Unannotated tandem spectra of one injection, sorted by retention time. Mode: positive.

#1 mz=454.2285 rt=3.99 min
mz,intensity
113.0656,14
114.0528,17
120.0769,29
197.1260,13
201.1191,11
229.1514,100
230.0729,45
230.1503,15
315.1637,14
343.1609,27

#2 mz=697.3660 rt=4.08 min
mz,intensity
201.1236,12
342.2038,17
359.2231,17
470.3053,26
583.3365,16
596.2933,13
652.8436,13
653.3432,20
670.0765,15
697.3627,100

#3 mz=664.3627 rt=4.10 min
mz,intensity
217.0813,20
245.0759,100
344.1432,31
401.1653,14
542.3262,32
557.3792,26
587.2260,18
605.8163,24
658.2686,25
664.3626,44

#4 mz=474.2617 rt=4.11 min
mz,intensity
86.0899,23
120.0772,23
136.0721,100
137.0738,25
147.1102,47
169.1285,29
253.1668,34
278.1469,72
385.2222,33
391.2309,42

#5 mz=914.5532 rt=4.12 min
mz,intensity
553.2968,12
571.3143,14
613.3943,19
652.3597,25
670.3749,48
671.3759,16
700.4290,15
783.4642,28
784.4617,18
914.5492,100

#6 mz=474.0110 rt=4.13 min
mz,intensity
86.0890,31
110.0658,34
115.0825,35
136.0725,72
147.1101,43
253.1647,76
270.1934,78
278.1543,100
391.2362,41
426.3163,37

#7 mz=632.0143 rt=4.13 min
mz,intensity
120.0784,11
147.1085,13
229.1484,11
242.1819,9
440.2202,9
551.7928,8
622.6754,11
623.3237,8
626.6684,10
632.0120,100

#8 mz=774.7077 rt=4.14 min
mz,intensity
120.0769,18
530.2842,21
568.2757,21
576.2817,15
647.9532,15
669.3638,15
748.1311,15
753.5983,17
772.4029,18
774.7066,100

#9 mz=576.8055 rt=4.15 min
mz,intensity
120.0771,42
219.1477,100
220.1501,15
245.1288,11
247.1468,27
362.2059,19
417.2458,14
564.3125,39
565.3174,11
576.8066,17

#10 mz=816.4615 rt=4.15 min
mz,intensity
315.1625,26
428.2460,28
473.2487,21
501.2439,25
569.3109,21
586.3359,23
596.3162,23
614.3306,26
727.4129,20
816.4637,100

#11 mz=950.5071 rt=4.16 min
mz,intensity
116.0663,28
318.1454,19
557.3008,15
600.8244,18
614.3221,30
729.3967,100
730.4001,30
730.8812,16
876.4506,31
877.4744,29

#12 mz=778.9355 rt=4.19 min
mz,intensity
229.1527,37
342.2032,65
441.2649,48
490.2821,19
553.3038,60
554.2900,18
560.3427,19
588.3312,61
665.3705,18
778.9376,100

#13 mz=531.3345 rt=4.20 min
mz,intensity
86.0912,10
129.0968,19
157.0941,15
187.1409,100
215.1368,33
237.1199,23
482.3062,12
488.3210,11
495.3353,13
497.3297,12

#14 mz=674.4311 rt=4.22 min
mz,intensity
120.0781,16
187.1035,18
187.1410,100
215.1366,45
302.1740,21
430.1653,16
573.7103,44
603.0506,35
603.3828,19
672.8519,18

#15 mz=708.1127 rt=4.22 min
mz,intensity
187.1417,100
215.1379,83
302.1710,31
428.2199,32
636.3932,27
636.7333,22
637.0603,20
702.4410,29
706.3669,16
708.1104,65

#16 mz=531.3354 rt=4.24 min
mz,intensity
86.0911,16
129.0984,25
136.0691,20
171.1100,18
187.1409,100
199.1771,16
215.1350,24
226.1518,13
302.1725,13
497.3307,18

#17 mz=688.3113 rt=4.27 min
mz,intensity
104.0477,11
159.0874,100
160.0911,13
240.0957,38
290.1317,9
301.1529,37
318.1293,9
318.1818,33
371.1361,25
557.2232,22

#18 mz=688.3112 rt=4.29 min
mz,intensity
104.0456,24
159.0874,100
240.0959,46
295.1346,16
301.1532,26
318.1241,25
318.1785,27
371.1350,59
468.2082,17
557.2175,27

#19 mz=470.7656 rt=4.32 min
mz,intensity
86.0555,25
86.0942,22
197.1243,47
254.1581,100
259.1466,45
272.2004,34
312.1492,27
333.2125,21
373.2429,35
419.2339,53

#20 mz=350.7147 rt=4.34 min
mz,intensity
106.0606,40
114.0335,33
160.0388,100
187.0519,10
189.0681,16
201.0659,9
201.1210,33
229.1172,12
242.1505,11
333.0897,9

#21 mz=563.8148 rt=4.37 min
mz,intensity
201.1191,43
202.1247,46
225.1160,47
229.1507,55
251.1524,62
312.1566,79
351.6976,100
379.2369,55
397.2429,56
425.2355,44

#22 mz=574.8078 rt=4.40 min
mz,intensity
159.0835,8
254.1577,9
373.2364,7
525.2839,12
525.7755,8
526.2818,6
533.7939,8
559.3516,7
573.2711,7
574.8060,100

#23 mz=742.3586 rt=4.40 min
mz,intensity
86.0940,30
229.1496,19
462.2318,20
565.0982,34
573.7946,28
642.3222,39
709.3784,23
739.3547,21
739.8534,21
742.3566,100

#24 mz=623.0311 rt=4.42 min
mz,intensity
197.1204,9
207.1098,16
286.1566,9
393.9789,21
477.9881,30
478.9911,9
540.0066,60
558.0180,10
559.0166,10
623.0338,100

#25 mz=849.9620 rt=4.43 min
mz,intensity
364.1463,11
574.2894,52
575.2903,20
576.2883,11
671.2981,12
725.3966,18
784.3724,10
807.9973,22
815.4752,11
849.9633,100

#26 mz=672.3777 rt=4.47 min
mz,intensity
120.0738,23
186.1221,30
215.1372,27
360.1643,19
429.2132,21
474.1015,18
566.3050,35
615.8558,21
656.3773,17
672.3682,100

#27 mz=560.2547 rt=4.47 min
mz,intensity
120.0742,9
129.1017,21
144.0755,8
159.0894,100
167.0827,13
195.0825,9
222.9485,9
235.1292,10
301.1550,26
467.9959,10

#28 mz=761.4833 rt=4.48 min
mz,intensity
187.1419,43
215.1396,59
302.1696,73
513.3363,34
610.9043,27
626.4193,30
654.4178,61
654.9195,39
752.4841,19
761.4880,100

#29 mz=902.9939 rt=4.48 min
mz,intensity
342.2000,49
413.2736,28
441.2726,27
477.2668,54
478.2785,26
552.2520,24
588.3343,35
797.7735,22
900.2472,23
903.0007,100

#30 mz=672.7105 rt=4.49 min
mz,intensity
129.0985,31
183.1063,18
201.1195,30
263.1345,18
328.1740,22
374.2314,18
422.7217,20
643.4153,30
654.3468,22
672.7078,100

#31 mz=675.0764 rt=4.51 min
mz,intensity
229.1141,17
263.1402,26
577.3066,15
603.3430,15
616.3266,16
654.3434,16
672.3664,62
672.7032,40
673.0464,100
673.3752,28

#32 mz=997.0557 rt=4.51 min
mz,intensity
274.0963,20
366.1376,22
816.6940,19
824.8748,21
826.4320,20
866.7043,18
902.4649,17
914.6867,17
994.0130,20
997.0565,100

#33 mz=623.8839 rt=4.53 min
mz,intensity
187.1421,16
215.1350,5
622.0289,100

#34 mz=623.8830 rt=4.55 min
mz,intensity
187.1417,22
215.1351,16
247.1072,5
357.1733,5
369.2113,5
622.0285,100

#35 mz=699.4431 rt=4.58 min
mz,intensity
110.0658,20
183.1468,36
211.1486,30
308.1932,22
392.2521,19
421.2767,27
586.3616,100
587.3600,45
676.7435,14
699.4329,25

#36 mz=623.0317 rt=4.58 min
mz,intensity
102.0484,16
187.1402,86
215.1379,24
247.1112,27
446.2590,12
454.1376,11
456.2368,13
554.8033,14
616.2743,12
623.0319,100

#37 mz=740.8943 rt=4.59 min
mz,intensity
86.0922,100
159.0826,81
246.0896,80
247.0918,64
334.1283,82
413.2639,61
471.2770,61
609.2657,70
723.3418,63
738.3779,71

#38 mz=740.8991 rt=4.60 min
mz,intensity
213.1560,88
215.1338,97
448.2266,73
556.5396,90
622.9052,91
687.6432,80
707.3687,77
729.5040,69
731.5696,95
738.7052,100

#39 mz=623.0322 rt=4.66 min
mz,intensity
86.0908,23
110.0656,20
136.0713,26
187.1449,19
393.9727,15
415.9732,20
475.9957,17
540.0046,79
558.0099,31
623.0329,100

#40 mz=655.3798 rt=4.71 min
mz,intensity
212.0996,32
246.0908,50
325.1889,45
341.2152,23
359.1738,100
442.2645,86
444.2662,29
472.2565,80
571.3244,96
622.3567,32

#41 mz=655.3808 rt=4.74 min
mz,intensity
212.1029,62
246.0906,46
325.1876,33
359.1750,100
440.2837,38
442.2652,88
472.2638,43
509.2762,28
571.3284,77
622.3597,30

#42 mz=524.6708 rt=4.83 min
mz,intensity
106.0636,12
114.0319,22
160.0387,100
161.0393,14
208.1112,22
259.0668,27
333.0872,38
341.3029,15
351.1075,16
410.1885,13

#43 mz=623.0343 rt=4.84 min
mz,intensity
101.0680,11
307.1694,12
393.9664,19
413.9720,11
455.9781,14
457.9759,12
477.9881,25
540.0025,81
558.0232,12
623.0292,100

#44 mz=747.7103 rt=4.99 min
mz,intensity
201.0729,10
209.1113,10
246.0912,48
333.1227,21
334.1801,9
462.1866,9
522.8203,8
579.2621,17
742.0332,14
747.7100,100

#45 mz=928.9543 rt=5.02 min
mz,intensity
156.0774,11
263.1929,11
345.1923,11
431.1349,11
738.7808,19
920.9255,13
925.4894,24
926.0209,11
926.4765,13
928.9488,100

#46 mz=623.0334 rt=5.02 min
mz,intensity
237.1345,13
415.9764,13
431.1914,15
475.9943,17
477.0013,14
477.9938,19
540.0062,100
541.0009,12
558.0157,32
623.0304,81

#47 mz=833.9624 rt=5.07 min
mz,intensity
262.1201,16
372.1762,10
450.2391,25
519.2319,10
563.3202,14
662.3991,12
666.2859,10
746.9335,10
775.4851,9
833.9658,100

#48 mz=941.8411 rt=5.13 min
mz,intensity
175.1058,86
258.1398,62
274.1078,61
322.1451,73
330.1319,62
401.1952,100
450.2471,81
606.3163,60
647.3370,66
798.3787,72

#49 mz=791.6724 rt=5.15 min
mz,intensity
603.5384,13
604.5341,14
605.5517,100
606.5493,25
607.5458,6
608.4631,5
626.7101,6
705.3851,7
737.1316,6
788.4009,10

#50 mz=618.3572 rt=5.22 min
mz,intensity
132.0963,45
185.1581,22
231.1655,100
234.1256,31
503.2874,24
503.7742,77
518.2791,22
519.2317,30
552.8098,36
581.9118,25

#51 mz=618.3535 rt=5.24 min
mz,intensity
86.0912,23
132.0965,40
136.0715,23
213.1616,27
231.1688,100
234.1192,47
344.2511,33
503.2702,56
503.7688,40
552.8045,27

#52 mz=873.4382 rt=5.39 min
mz,intensity
136.0705,7
175.0881,14
345.1906,14
373.1854,24
504.2361,8
618.2743,6
865.7646,7
871.4333,68
871.7643,100
873.4286,8

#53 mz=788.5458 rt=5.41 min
mz,intensity
95.0795,13
184.0676,20
265.2482,10
341.3103,7
350.2690,9
352.2823,19
603.5371,46
604.5380,36
605.5506,100
606.5517,40

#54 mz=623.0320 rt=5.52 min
mz,intensity
110.0654,15
240.1349,15
310.9333,14
455.9869,14
475.9966,22
477.9842,24
539.9987,72
540.4513,16
621.4133,17
623.0295,100

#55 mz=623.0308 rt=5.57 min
mz,intensity
120.0762,19
331.9561,20
413.9824,27
456.0040,20
475.9953,19
477.9896,28
540.0045,100
541.0080,27
558.0109,25
623.0332,97

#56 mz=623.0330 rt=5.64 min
mz,intensity
224.1300,14
374.2442,19
395.9616,14
413.9702,14
457.9735,18
477.9751,29
479.2115,14
540.0083,70
558.0206,63
623.0281,100

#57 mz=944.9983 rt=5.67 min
mz,intensity
120.0742,43
201.1188,46
265.1430,42
788.6640,38
808.5981,44
847.9368,53
875.6976,69
912.8185,44
943.4724,38
944.9974,100

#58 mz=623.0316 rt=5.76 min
mz,intensity
110.0627,22
208.1179,18
289.9385,18
333.9492,20
475.9989,32
477.9900,62
490.9588,18
540.0007,90
558.0200,35
623.0342,100

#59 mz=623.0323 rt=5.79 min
mz,intensity
274.9305,22
282.2784,58
331.9567,18
351.9643,25
393.9716,39
415.9857,22
477.9927,18
540.0090,59
558.0142,31
623.0308,100

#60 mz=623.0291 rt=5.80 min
mz,intensity
136.0711,29
282.2791,60
287.9377,24
415.9712,31
457.9887,33
477.9930,58
519.7994,28
540.0051,100
558.0132,31
623.0289,100

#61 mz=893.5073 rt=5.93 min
mz,intensity
229.1532,100
343.3174,19
470.2583,16
585.3248,18
629.5418,17
630.5491,21
631.5550,19
698.4146,17
792.4464,14
868.4967,15

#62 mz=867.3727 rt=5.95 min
mz,intensity
437.1876,9
453.1676,100
453.2199,6
454.1655,10
455.1700,12
604.5351,5
605.5447,8

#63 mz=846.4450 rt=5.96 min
mz,intensity
119.0820,10
136.0697,9
281.1362,11
415.2073,82
416.2065,17
418.2222,8
432.2293,15
437.1902,100
808.0040,9
811.1833,8

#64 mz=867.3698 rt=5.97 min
mz,intensity
175.1270,5
200.1351,7
437.2031,4
453.1660,100
454.1722,23
455.1676,11
603.5332,7
605.5572,7
606.5418,6
607.5567,5

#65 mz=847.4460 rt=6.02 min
mz,intensity
415.2121,33
416.2155,11
432.2427,6
437.1922,100
438.1977,7
807.9943,5

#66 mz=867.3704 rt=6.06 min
mz,intensity
453.1669,100
454.1682,29
455.1655,12

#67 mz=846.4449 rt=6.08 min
mz,intensity
119.0797,15
135.0746,16
184.0696,12
281.1344,31
282.1414,5
415.2118,70
416.2121,23
437.1937,100
438.1919,5
807.9961,10

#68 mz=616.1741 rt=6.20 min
mz,intensity
279.1444,6
355.1554,6
395.9704,7
426.6887,7
543.1432,8
557.1634,36
558.1620,14
559.1919,7
614.1808,6
616.1772,100

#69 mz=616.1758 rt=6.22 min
mz,intensity
181.0781,3
214.0206,4
238.2486,4
285.0690,3
475.2168,4
557.1652,47
558.1713,13
596.9135,3
614.1671,5
616.1790,100

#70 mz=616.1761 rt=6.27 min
mz,intensity
195.1057,2
555.1799,4
557.1613,48
558.1656,15
614.1782,10
616.1754,100

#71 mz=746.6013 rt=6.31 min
mz,intensity
184.0709,100
184.1160,6
185.0706,11
265.2539,10
344.1949,9
603.5385,10
604.5416,7
605.5511,32
606.5508,16
746.6031,7

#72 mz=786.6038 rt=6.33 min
mz,intensity
184.0711,34
339.2823,8
350.2713,6
603.5345,85
604.5425,26
605.5495,100
606.5513,13
786.5939,13

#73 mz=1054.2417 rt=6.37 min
mz,intensity
203.1348,5
283.1034,5
347.1364,5
358.1706,100
359.1816,7
471.2528,12
966.1207,5
1025.1406,6
1048.5679,8
1054.2568,9

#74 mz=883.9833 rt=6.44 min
mz,intensity
147.0743,16
358.1691,100
359.1743,28
383.1694,25
385.1858,16
604.5333,18
605.5485,21
626.5150,15
627.5309,88
628.5432,20

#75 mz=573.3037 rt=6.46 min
mz,intensity
95.0401,6
128.0610,7
129.0955,6
155.0068,18
239.2324,5
313.2718,100
314.2737,10
322.1598,7
448.2739,6
497.2037,5

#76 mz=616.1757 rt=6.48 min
mz,intensity
498.1456,2
555.1730,3
557.1626,45
558.1655,16
559.1669,3
614.1804,7
616.1756,100

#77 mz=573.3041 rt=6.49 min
mz,intensity
98.9761,13
107.0798,10
127.1446,9
155.0094,26
209.1069,9
227.2322,10
296.9105,11
313.2729,100
314.2740,29
440.4766,11

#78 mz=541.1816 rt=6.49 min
mz,intensity
104.1060,7
146.9809,9
169.1030,6
184.0699,100
227.1089,6
293.1488,18
483.2435,26
484.2653,7
523.1735,26
524.1749,7

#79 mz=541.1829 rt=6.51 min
mz,intensity
104.1028,10
146.9775,12
154.1195,10
184.0693,100
205.0676,20
275.1365,11
313.1538,12
430.7933,10
523.1752,37
524.1696,11

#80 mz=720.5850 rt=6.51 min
mz,intensity
184.0716,100
221.0324,6
381.1033,6
521.1987,6
525.2877,7
547.3049,6
577.5167,12
579.5137,10
616.1653,15
711.3170,7

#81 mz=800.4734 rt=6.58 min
mz,intensity
184.0729,7
282.2774,100
283.2802,16
300.2870,18

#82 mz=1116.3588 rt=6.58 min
mz,intensity
614.1690,9
616.1769,100
617.1774,57
618.1707,12
634.1845,5
1111.5249,9
1112.5083,17
1112.6156,5
1113.5078,9
1114.5134,4

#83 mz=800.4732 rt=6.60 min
mz,intensity
109.1003,5
132.0776,5
184.0701,34
252.2650,5
282.2771,100
283.2802,18
301.2906,7
437.2008,6
459.2197,5
605.5557,5

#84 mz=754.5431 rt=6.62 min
mz,intensity
260.1951,16
268.2325,7
337.2760,13
339.2932,7
361.2710,8
382.2703,31
389.3043,6
467.3592,13
495.3517,19
754.5444,100

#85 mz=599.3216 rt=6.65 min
mz,intensity
98.9795,19
225.0731,6
248.2416,8
252.2679,8
339.2889,100
340.2989,19
391.7653,7
409.2917,6
422.2577,6
496.7021,7

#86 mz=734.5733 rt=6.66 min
mz,intensity
184.0713,100
201.2160,6
237.1105,6
249.1669,6
313.2714,6
339.2855,15
340.2897,9
341.3007,6
392.2830,6
591.5330,10

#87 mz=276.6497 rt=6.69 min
mz,intensity
104.1012,39
112.9849,26
162.9459,20
163.0104,17
167.0214,17
184.0682,100
190.9572,33
201.0033,24
228.9744,21
239.0120,16

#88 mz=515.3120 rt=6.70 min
mz,intensity
104.1018,34
313.2725,9
459.2481,100
460.2526,7
478.3260,9
485.7709,6
515.3111,16

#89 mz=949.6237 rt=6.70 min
mz,intensity
104.1029,15
184.0680,6
478.3322,9
496.3382,100
497.3388,20
498.3258,6
518.3246,33
519.3150,8
534.2794,6
935.1742,6

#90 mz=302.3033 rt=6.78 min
mz,intensity
93.1024,8
95.0791,9
124.9975,7
154.9375,7
175.9835,8
188.0547,7
254.2823,100
255.2887,11
284.2936,12
285.2968,6

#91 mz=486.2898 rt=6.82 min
mz,intensity
95.0818,13
98.9790,10
104.1013,28
105.1056,16
124.9950,18
155.0054,9
184.0686,23
185.0731,16
313.2718,100
314.2772,20

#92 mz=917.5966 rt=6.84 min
mz,intensity
104.1031,5
339.2883,39
340.2913,10
438.2969,53
439.3001,14
462.2987,15
480.3072,100
481.3123,22
482.3598,99
483.3628,22

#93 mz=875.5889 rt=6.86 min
mz,intensity
266.2829,8
284.2935,9
420.2866,11
438.2965,100
439.3011,21
440.3026,5

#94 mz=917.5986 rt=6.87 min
mz,intensity
104.1039,10
339.2876,17
419.2522,8
438.3006,8
480.3431,100
481.3541,15
482.2661,18
482.3596,33
483.3637,10
544.3351,12

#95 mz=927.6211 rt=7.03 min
mz,intensity
104.1032,9
201.1232,8
292.3009,11
464.3132,100
465.3194,29
466.3260,12
475.2193,9
530.3548,8
895.9209,10
924.0092,20

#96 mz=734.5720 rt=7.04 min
mz,intensity
184.0696,100
185.0710,7
339.2824,11
340.2878,8
392.2924,7
421.2337,10
591.5756,4
734.5624,12

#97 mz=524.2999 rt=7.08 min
mz,intensity
98.9801,12
124.9949,17
155.0064,15
168.1163,11
184.0695,100
295.0383,11
339.2914,46
341.2980,13
342.3006,10
361.1405,10

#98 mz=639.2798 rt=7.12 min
mz,intensity
126.0479,10
237.0212,10
335.0036,25
338.1042,10
391.0236,17
459.2136,20
477.2287,37
495.2396,27
496.2492,19
639.2798,100

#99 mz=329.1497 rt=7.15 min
mz,intensity
105.0678,65
129.0858,45
139.0712,51
205.0739,51
230.0212,52
250.2195,50
254.0704,58
291.1628,50
301.0126,63
312.3220,100

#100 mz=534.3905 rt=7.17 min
mz,intensity
86.0907,5
104.1028,71
105.1044,8
124.9987,7
125.0144,4
151.1460,5
163.0114,5
184.0700,100
185.0805,5
534.3863,54

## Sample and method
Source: Homo sapiens
MS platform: maXis
Extract: ethyl acetate and methanol
Method: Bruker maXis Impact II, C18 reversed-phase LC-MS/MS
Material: sputum
Clinical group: cystic fibrosis
Project: Longitudinal CF Sputum Samples
Tags: Cystic Fibrosis
